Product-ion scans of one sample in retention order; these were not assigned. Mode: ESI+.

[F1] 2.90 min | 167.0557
- Mid: 86.9576	98.0611	98.9380	103.0586	110.9534	115.0048	120.0806	121.0310	125.0706	126.0533	134.0151	167.0532
- High: 151.0254
- Top: 84.9607

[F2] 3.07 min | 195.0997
- Mid: 82.9809	84.9604	98.0560	111.1044	113.9404	134.9230	136.0504	154.0774	156.8957	176.8998	178.1347	188.9229
- High: 107.0488
- Top: 135.0439

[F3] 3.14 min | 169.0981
- Low: 88.9056
- Mid: 81.0705	102.9705	104.9744	113.0443	128.9848	134.9421	136.9302	140.9548
- Top: 84.9597

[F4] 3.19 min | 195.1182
- Low: 93.0703	174.9870
- Mid: 79.0533	97.9905	107.9621	108.0563	112.1144	124.1110	136.0479	147.1150	154.0702	180.9116
- High: 107.0479
- Top: 135.0439

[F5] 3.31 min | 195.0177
- Mid: 98.0611	107.0482	110.9921	124.1089	136.0494	154.0731	162.0774	165.1044	169.1355	176.1008	183.0306	193.0527	193.0862
- Top: 135.0468

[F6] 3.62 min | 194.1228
- Mid: 77.0413	92.0600	92.8989	95.0589	100.9429	108.0543	117.9411	130.0322	144.9604	150.0667	186.9283	194.1194
- High: 107.0491
- Top: 135.0453

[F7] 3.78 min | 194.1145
- Mid: 86.9766	100.9568	113.9375	118.0423	133.0216	143.0019	149.0134	154.0757	155.0842	168.9274	191.9447
- High: 136.0471
- Top: 107.0484	135.0444

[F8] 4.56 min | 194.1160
- Low: 105.0508	121.0632	128.0188
- Mid: 77.0381	84.9592	97.9910	108.0521	133.0635	133.9625	134.0635	150.8993	194.1145
- High: 107.0501
- Top: 135.0439

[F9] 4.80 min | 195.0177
- Low: 149.0130	174.9894	175.9993
- Mid: 84.9604	90.9481	100.0798	107.0496	116.0005	136.0477	140.9510	150.1335	164.9839	179.9691
- Top: 135.0446

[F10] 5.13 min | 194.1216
- Mid: 77.0407	98.0620	121.1011	128.0047	128.8998	137.0686	137.9405	141.1414	144.0052	150.0530	189.0279	194.1193
- Top: 107.0501	135.0443

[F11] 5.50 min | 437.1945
- Mid: 91.0006	119.0831	140.9663	162.9183	180.8947	193.0767	206.9308	232.9676	240.8632	246.9230	258.0136	268.9987	377.0220
- Top: 437.1970

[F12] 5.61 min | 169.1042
- Low: 112.9908
- Mid: 93.0321	105.0696	105.9576	112.9688	113.9631	122.0742	126.0540	127.0696	141.1046	145.0208
- Top: 84.9599

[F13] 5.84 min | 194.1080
- Low: 111.9277
- Mid: 83.9297	90.9665	100.9884	136.0500	140.9490	146.9330	149.0625	150.9035	153.0150
- High: 107.0478
- Top: 135.0446

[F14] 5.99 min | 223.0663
- Mid: 101.9550	102.0335	119.0480	130.9429	132.0444	132.8843	139.0514	164.9201	165.0634	192.0016	192.9770
- Top: 191.0024	207.0321	209.0124

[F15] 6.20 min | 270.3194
- Low: 85.1031	108.9986	120.0831	127.1145	209.0809
- Mid: 102.1304	114.1244	135.0039	149.0614	149.1327	188.2278
- High: 186.2229
- Top: 270.3163

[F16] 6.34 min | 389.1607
- Mid: 184.8848	184.9812	213.0255	230.0412	248.0439	289.0350	305.0717	324.0719	372.1985
- High: 211.0243	287.0575	323.0777
- Top: 229.0362	247.0478

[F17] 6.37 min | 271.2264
- High: 109.1006	140.0175	169.1029	186.1990	230.1431	253.2132
- Top: 119.0864	186.2259

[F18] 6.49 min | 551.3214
- Mid: 90.9757	128.9572	151.1133	158.9603	161.0847	242.8520	259.1246	281.1039	382.0612	419.1931	504.3674	516.2741	549.3260
- Top: 551.3223

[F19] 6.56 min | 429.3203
- Low: 97.0666	148.9308	157.1031	164.9184	185.0937	191.1287	245.1458	292.2438	410.2240	426.4373	427.3228
- Mid: 90.9778	158.9645
- Top: 429.3198

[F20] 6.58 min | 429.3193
- Low: 90.9785	135.0838	136.0445	137.0242	188.1067	217.0448	225.0122	226.9496	394.0537	426.4127	427.0916	427.3307
- Mid: 158.9650
- Top: 429.3198

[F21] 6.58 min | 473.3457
- Low: 95.0862	213.0752	256.2632	268.9645	315.1891	385.7967	415.3254	439.2073	458.1167
- Mid: 135.0023	200.9546
- Top: 473.3468

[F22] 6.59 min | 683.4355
- Mid: 132.0883	148.9404	158.9734	252.8768	326.8455	341.0411	343.0684	345.2378	441.2534	442.9676	444.7719	680.4274	681.4624
- Top: 683.4365

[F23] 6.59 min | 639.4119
- Mid: 158.9636	159.9678	230.9682	282.2771	314.0343	329.8311	346.7941	359.2416	366.9685	395.2571	411.1057	473.8110	503.0978
- Top: 639.4100

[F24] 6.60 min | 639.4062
- Low: 82.0263	238.9310	248.0839	262.8655	322.8907	330.1655	364.8657	386.7609	412.8239	421.3091	497.7561
- Mid: 346.9147	579.1411
- Top: 639.4078

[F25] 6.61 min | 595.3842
- Mid: 140.0698	183.1210	184.8915	200.9516	207.2105	243.1341	252.8737	255.7649	333.1668	346.7918	574.8031	589.0476	593.3387
- Top: 595.3779

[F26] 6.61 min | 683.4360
- Mid: 162.9077	200.9536	216.9182	233.0772	246.1169	302.9104	350.2644	356.2595	362.8575	384.7787	499.1400	629.3787	658.8206
- Top: 683.4332

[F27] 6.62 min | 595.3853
- Low: 181.0731	190.9157	284.8285	290.9934	391.2294	558.0046
- Mid: 128.9545	185.8906	200.9467	252.8783	320.8696	531.3564	593.5792
- Top: 595.3849

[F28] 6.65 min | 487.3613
- Low: 85.1030	226.9554	284.2630	311.3033	312.3012	345.1879	485.4845
- Mid: 90.9770	102.0920	228.2358	283.2596	484.4807	485.3436
- Top: 487.3577

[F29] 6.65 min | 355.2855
- High: 90.9762	119.0488	142.0501	144.1017	171.1179	210.8809	299.2019	315.1656
- Top: 75.0296	77.0008	78.9852	101.0422	103.0234	133.0687

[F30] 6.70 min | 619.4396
- Low: 269.9330	371.9678
- Mid: 289.9483	290.9300	331.9565	393.9739	413.9763	415.9863	455.9832	475.9960	477.9871
- High: 558.0186
- Top: 540.0032	619.4368

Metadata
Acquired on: maXis
Run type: blank
Method: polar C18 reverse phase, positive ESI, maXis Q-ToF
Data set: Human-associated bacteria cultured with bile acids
